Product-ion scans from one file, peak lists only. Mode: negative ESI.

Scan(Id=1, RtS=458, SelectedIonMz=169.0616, ions=[(83.014,2),(91.019,1),(99.045,3),(101.024,2),(119.014,2),(119.050,3),(145.051,8),(162.839,100),(163.004,14),(163.015,7),(163.023,9),(163.061,20)])

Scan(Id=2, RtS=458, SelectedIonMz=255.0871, ions=[(141.017,18),(154.062,5),(155.066,2),(156.028,100),(156.067,4),(238.051,3)])

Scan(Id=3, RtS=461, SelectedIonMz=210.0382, ions=[(81.933,1),(93.034,15),(135.056,2),(137.024,100),(138.032,2),(152.056,41),(153.102,2),(160.954,1),(178.893,1),(196.903,7),(197.036,2),(197.046,9),(197.061,24),(197.155,7)])

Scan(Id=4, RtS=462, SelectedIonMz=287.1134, ions=[(87.009,3),(137.110,8),(181.100,100),(183.066,1),(203.082,18),(218.095,1),(248.089,2),(262.853,1),(263.023,2),(263.100,32)])

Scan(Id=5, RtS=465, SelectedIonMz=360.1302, ions=[(120.012,100),(141.994,3),(180.067,50),(202.049,16),(254.906,1),(323.066,11),(323.190,3)])

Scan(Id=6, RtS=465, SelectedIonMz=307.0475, ions=[(79.957,1),(96.960,100),(195.052,1),(279.157,4),(279.233,13),(280.116,19)])

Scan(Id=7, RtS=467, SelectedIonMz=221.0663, ions=[(102.898,1),(108.984,1),(128.010,16),(129.056,70),(151.051,2),(166.013,5),(178.051,5),(210.003,2),(210.027,12),(210.040,1),(210.085,100),(210.113,2),(210.122,4)])

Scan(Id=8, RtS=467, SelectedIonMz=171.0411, ions=[(75.009,44),(85.029,1),(87.009,3),(89.024,2),(99.009,1),(101.024,2),(111.009,1),(121.029,3),(122.000,5),(129.019,6),(147.030,15),(165.005,3),(165.040,100)])

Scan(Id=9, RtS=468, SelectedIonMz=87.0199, ions=[(75.578,100),(78.001,85),(81.621,86),(82.390,84),(85.075,85)])

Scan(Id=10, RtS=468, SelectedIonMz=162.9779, ions=[(79.957,2),(87.045,1),(93.035,4),(99.082,3),(111.009,4),(111.081,5),(113.097,2),(139.076,1),(156.944,13),(156.951,2),(156.996,100),(157.087,16),(157.123,20),(158.000,3),(158.037,3)])

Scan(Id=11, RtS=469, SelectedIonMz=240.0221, ions=[(75.013,4),(77.028,6),(123.061,100),(221.154,4)])

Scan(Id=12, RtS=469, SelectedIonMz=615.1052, ions=[(154.062,49),(169.169,1),(176.044,100),(235.031,2),(236.065,3),(258.047,55),(274.820,1),(356.855,1),(386.860,1),(485.445,1)])

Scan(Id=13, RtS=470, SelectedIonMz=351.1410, ions=[(78.959,25),(86.025,1),(114.056,4),(115.059,4),(126.017,8),(127.020,3),(128.033,3),(154.048,10),(155.052,10),(180.083,2),(208.078,2),(212.074,2),(224.074,6),(225.085,3),(226.089,13),(238.052,2),(242.069,2),(268.049,2),(277.869,100),(295.880,86),(314.069,2)])

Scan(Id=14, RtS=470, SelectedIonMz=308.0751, ions=[(116.972,100),(141.017,6),(281.248,3)])

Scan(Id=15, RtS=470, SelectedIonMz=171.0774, ions=[(75.009,53),(85.029,2),(87.009,3),(89.024,2),(99.009,2),(101.024,2),(111.009,1),(121.029,3),(122.000,6),(129.019,7),(147.030,16),(164.836,5),(165.005,4),(165.040,100),(166.013,2),(166.044,2),(166.054,3)])

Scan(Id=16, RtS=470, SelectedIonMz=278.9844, ions=[(117.056,100),(195.175,5),(239.165,13),(257.101,16),(257.176,54),(257.239,2)])

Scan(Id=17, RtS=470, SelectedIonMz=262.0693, ions=[(129.997,7),(165.056,44),(167.035,31),(247.008,100),(247.018,23),(247.081,11)])

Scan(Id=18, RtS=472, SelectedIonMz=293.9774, ions=[(116.051,3),(142.066,3),(166.054,3),(188.072,100),(210.054,66),(227.931,1),(270.075,2)])

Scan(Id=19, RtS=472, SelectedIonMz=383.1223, ions=[(83.931,1),(85.946,1),(99.926,46),(100.933,5),(115.921,8),(116.928,13),(125.941,2),(128.928,1),(139.957,2),(141.936,8),(143.952,8),(157.968,8),(167.021,19),(168.018,4),(168.024,12),(200.950,55),(201.957,100),(217.952,2),(225.957,4),(240.005,1),(243.968,100),(257.947,1),(274.881,16),(287.958,1),(317.891,29),(335.903,2),(335.979,18),(336.082,2)])

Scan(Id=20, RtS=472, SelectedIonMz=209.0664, ions=[(106.981,1),(124.007,7),(149.077,2),(152.002,8),(152.099,11),(181.002,6),(196.028,100),(196.089,6),(197.032,2)])

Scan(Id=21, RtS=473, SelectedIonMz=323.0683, ions=[(75.009,2),(135.030,100),(217.033,3),(232.924,5),(274.881,67),(275.038,1),(292.891,34),(293.049,12)])

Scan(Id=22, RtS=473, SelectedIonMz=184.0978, ions=[(78.959,100),(79.963,2),(80.963,3),(155.947,3),(156.944,1),(157.936,2),(157.944,7),(157.951,2),(175.946,6),(176.943,2)])

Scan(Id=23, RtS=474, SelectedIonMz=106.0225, ions=[(90.175,7),(94.186,8),(95.595,8),(102.020,51),(102.056,9),(103.040,100)])

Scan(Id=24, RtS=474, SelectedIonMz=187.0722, ions=[(79.957,2),(80.965,45),(103.869,1),(114.936,12),(121.029,100),(133.066,1),(134.865,1),(135.045,2),(135.064,5),(135.081,19),(136.052,1),(137.036,2),(178.880,16),(179.012,3),(179.036,3),(179.058,13),(179.071,12)])

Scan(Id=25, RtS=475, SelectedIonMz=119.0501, ions=[(99.926,8),(115.040,2),(116.928,49),(117.056,100)])

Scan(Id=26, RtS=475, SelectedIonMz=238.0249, ions=[(89.024,16),(91.028,2),(94.978,1),(113.097,100),(124.891,2),(155.108,49),(157.087,23),(159.983,1),(172.991,18),(174.992,2),(175.025,2),(188.895,6),(199.851,5),(216.853,10),(216.997,98),(217.014,67),(217.035,1),(217.108,36),(218.017,2),(224.034,1)])

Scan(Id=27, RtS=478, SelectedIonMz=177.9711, ions=[(89.024,98),(90.028,1),(171.020,100),(171.102,3),(171.122,2),(171.139,17),(172.023,4)])

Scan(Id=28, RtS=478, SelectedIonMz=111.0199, ions=[(77.527,4),(91.907,4),(104.043,100)])

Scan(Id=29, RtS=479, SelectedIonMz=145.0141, ions=[(78.959,100),(140.012,8)])

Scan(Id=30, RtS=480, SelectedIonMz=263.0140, ions=[(79.957,1),(96.960,3),(105.019,6),(150.056,4),(166.055,8),(168.067,56),(188.986,9),(190.006,3),(247.965,1),(248.023,100)])

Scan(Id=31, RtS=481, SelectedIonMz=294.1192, ions=[(95.017,2),(150.891,2),(154.947,65),(172.958,100),(200.089,2),(214.838,2),(229.870,2),(244.008,2),(270.880,12)])

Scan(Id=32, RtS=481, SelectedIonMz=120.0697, ions=[(96.722,2),(118.051,100)])

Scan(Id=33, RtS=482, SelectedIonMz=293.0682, ions=[(89.024,3),(92.928,31),(94.925,20),(101.036,3),(125.036,3),(143.046,100),(150.887,5),(152.884,10),(157.037,2),(210.842,3),(232.925,5),(233.078,28),(268.901,3),(269.212,5),(269.249,2)])

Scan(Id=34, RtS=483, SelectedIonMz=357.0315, ions=[(141.017,100),(156.991,1)])

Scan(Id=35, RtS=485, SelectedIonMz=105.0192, ions=[(84.951,6),(100.946,100)])

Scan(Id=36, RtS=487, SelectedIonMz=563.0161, ions=[(85.029,2),(225.965,6),(241.181,2),(247.080,7),(254.907,8),(261.096,91),(262.104,43),(269.062,2),(287.072,7),(295.227,2),(311.073,3),(317.084,2),(319.264,5),(341.084,2),(343.098,2),(381.139,3),(385.111,6),(401.306,11),(401.343,6),(403.120,30),(419.317,9),(419.353,44),(419.382,2),(419.949,31),(445.077,3),(445.333,9),(463.087,5),(463.342,100)])

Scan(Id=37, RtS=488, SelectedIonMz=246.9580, ions=[(79.957,8),(80.965,4),(146.025,2),(148.040,33),(227.997,100)])

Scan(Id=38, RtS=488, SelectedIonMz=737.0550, ions=[(295.228,1),(455.391,1),(473.400,1),(499.378,8),(517.389,100)])

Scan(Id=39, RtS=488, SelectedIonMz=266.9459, ions=[(151.051,1),(168.028,100),(168.078,62),(250.031,9),(250.144,2)])

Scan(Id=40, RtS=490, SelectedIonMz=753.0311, ions=[(88.040,13),(130.062,100),(154.946,1),(156.991,17),(228.039,48)])

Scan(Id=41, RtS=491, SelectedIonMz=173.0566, ions=[(79.957,1),(82.030,3),(108.022,25),(109.024,1),(122.106,5),(123.040,2),(123.045,4),(125.036,2),(151.022,2),(152.012,14),(166.014,2),(166.039,19),(166.045,100),(166.096,4),(167.035,21),(167.071,5),(167.087,6)])

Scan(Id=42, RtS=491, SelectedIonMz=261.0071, ions=[(79.957,8),(80.965,17),(165.092,46),(245.049,100)])

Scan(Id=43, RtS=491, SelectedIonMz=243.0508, ions=[(109.892,2),(137.024,3),(137.097,4),(139.175,2),(143.071,4),(149.097,3),(163.113,32),(165.042,11),(181.087,4),(181.123,15),(181.160,2),(193.067,18),(207.102,4),(225.007,4),(225.041,9),(225.052,4),(225.067,2),(225.078,9),(225.113,100),(225.138,2),(225.150,11),(225.186,21),(225.222,24),(233.110,2)])

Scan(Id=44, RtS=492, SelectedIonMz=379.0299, ions=[(83.050,3),(122.061,6),(134.061,3),(136.077,4),(148.077,5),(152.072,4),(155.108,5),(188.108,3),(189.103,5),(190.087,16),(203.083,31),(206.981,6),(212.108,9),(217.098,3),(226.075,3),(231.114,30),(232.925,8),(240.090,8),(245.129,3),(254.106,6),(255.114,100),(269.129,30),(272.116,3),(287.007,15),(287.140,6),(313.119,11),(331.130,4),(331.191,60)])

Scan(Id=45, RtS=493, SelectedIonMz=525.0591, ions=[(98.027,10),(126.905,100),(208.828,9),(232.269,10),(261.096,45),(261.890,13),(270.728,10),(272.746,9),(289.936,10),(382.240,11),(408.966,10),(444.271,17),(444.313,36)])

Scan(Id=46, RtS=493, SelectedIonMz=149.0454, ions=[(99.082,16),(101.061,4),(118.030,6),(145.041,8),(145.049,4),(145.087,17),(146.025,100)])

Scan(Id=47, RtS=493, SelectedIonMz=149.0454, ions=[(83.050,5),(87.009,40),(88.012,1),(101.060,4),(102.073,1),(118.030,4),(127.040,1),(145.041,7),(145.049,8),(146.025,100)])

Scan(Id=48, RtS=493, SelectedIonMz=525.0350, ions=[(126.905,12),(222.163,2),(223.170,1),(340.872,1),(355.337,1),(381.317,5),(399.327,18),(425.306,10),(443.175,8),(443.280,59),(443.316,100)])

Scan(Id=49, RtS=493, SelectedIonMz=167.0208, ions=[(98.025,2),(116.035,5),(159.845,6),(160.062,2),(160.842,100)])

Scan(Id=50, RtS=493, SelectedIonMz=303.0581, ions=[(128.035,5),(129.039,4),(145.098,2),(146.102,2),(232.924,2),(239.123,1),(257.134,3),(274.881,100)])

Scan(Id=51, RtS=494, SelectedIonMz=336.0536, ions=[(131.083,100),(154.947,26),(172.958,19)])
